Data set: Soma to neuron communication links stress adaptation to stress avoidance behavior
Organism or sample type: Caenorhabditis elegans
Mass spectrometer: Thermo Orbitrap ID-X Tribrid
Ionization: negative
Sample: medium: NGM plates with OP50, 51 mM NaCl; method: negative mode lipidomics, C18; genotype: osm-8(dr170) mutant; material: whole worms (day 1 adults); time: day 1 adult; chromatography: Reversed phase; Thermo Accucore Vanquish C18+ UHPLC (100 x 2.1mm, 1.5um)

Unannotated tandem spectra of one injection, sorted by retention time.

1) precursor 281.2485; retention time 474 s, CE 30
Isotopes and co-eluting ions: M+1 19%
199.0979 6
281.2486 999

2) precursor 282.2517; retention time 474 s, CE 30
59.0848 80
201.0243 80
228.1534 68
262.2457 67
282.2523 999

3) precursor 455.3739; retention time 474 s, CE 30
59.0138 466
71.0546 265
75.0090 999
111.9024 255
232.0065 292
248.2097 280
275.7417 280
379.3589 641

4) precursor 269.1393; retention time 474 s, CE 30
143.0715 999

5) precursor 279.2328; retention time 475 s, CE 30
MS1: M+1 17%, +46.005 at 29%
105.8972 113
142.9677 89
221.2109 84
279.2328 999

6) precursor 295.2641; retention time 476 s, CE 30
101.5232 132
116.7223 122
245.0611 136
295.2661 999

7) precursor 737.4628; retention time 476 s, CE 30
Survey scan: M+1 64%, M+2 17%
80.4438 846
97.6348 816
100.9337 999
323.3940 912
573.4614 993

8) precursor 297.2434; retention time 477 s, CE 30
121.0294 69
297.2441 999

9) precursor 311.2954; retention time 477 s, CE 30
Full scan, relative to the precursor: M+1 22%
223.2069 66
311.2964 999

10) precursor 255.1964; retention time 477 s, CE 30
173.0453 83
255.1972 999

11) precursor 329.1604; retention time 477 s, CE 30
59.0139 999
60.9655 204
87.0090 345
143.0714 660
329.1633 696

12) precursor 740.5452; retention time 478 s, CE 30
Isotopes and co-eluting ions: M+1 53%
133.1011 116
241.2189 270
288.2931 999
494.5760 137
740.5485 196

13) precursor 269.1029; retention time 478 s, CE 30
243.8324 999

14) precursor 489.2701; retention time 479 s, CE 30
59.0139 999
61.9499 479
86.8822 530
87.0088 570
100.9339 650
211.0832 477
455.3144 501
489.2769 860

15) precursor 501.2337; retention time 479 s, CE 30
59.0138 999
90.9857 728
123.9363 810
128.0121 786
261.2672 849
286.3572 787

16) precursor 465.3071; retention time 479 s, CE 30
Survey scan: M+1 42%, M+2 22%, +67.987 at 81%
59.0138 999
87.0089 450
96.9094 334
102.0133 307
405.2872 585

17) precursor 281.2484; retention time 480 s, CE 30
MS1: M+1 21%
237.1850 7
281.2485 999

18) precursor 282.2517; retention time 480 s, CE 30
53.3168 79
58.2696 99
282.2523 999

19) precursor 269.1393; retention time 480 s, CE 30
59.0139 999

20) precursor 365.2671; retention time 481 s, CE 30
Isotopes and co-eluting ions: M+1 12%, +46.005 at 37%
59.2669 160
71.2137 154
73.2932 171
118.3621 167
159.7220 184
169.6363 196
283.2627 999

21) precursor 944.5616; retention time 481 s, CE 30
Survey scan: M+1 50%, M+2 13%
131.8123 31
141.0167 999
185.2460 29
279.2328 43

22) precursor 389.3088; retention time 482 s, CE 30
52.9111 61
59.0138 999
87.0090 100
204.2354 85

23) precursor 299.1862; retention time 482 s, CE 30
59.0139 717
87.0090 773
131.1703 237
217.0039 999
299.1893 882

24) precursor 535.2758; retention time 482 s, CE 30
59.0139 999
97.0658 969
107.0301 619
127.0064 631
201.9470 558

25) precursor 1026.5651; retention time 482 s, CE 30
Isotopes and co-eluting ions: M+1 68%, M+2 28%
141.0168 999
217.3940 87
228.0860 78

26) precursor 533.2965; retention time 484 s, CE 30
59.0138 999
71.9729 618
99.0447 786
195.7750 771
345.4148 610

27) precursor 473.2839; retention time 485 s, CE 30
59.0138 323
87.0090 97
143.0718 110
386.8445 63
473.2820 999

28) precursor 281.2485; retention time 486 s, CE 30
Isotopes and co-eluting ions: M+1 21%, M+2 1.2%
237.1859 7
281.2485 999

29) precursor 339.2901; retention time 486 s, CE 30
149.9821 106
172.0778 101
196.0237 112
339.2876 999

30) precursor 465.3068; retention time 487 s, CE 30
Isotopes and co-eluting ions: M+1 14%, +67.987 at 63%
59.0139 999
87.0089 515
104.9810 334
203.0544 358
247.8205 320
442.3991 404
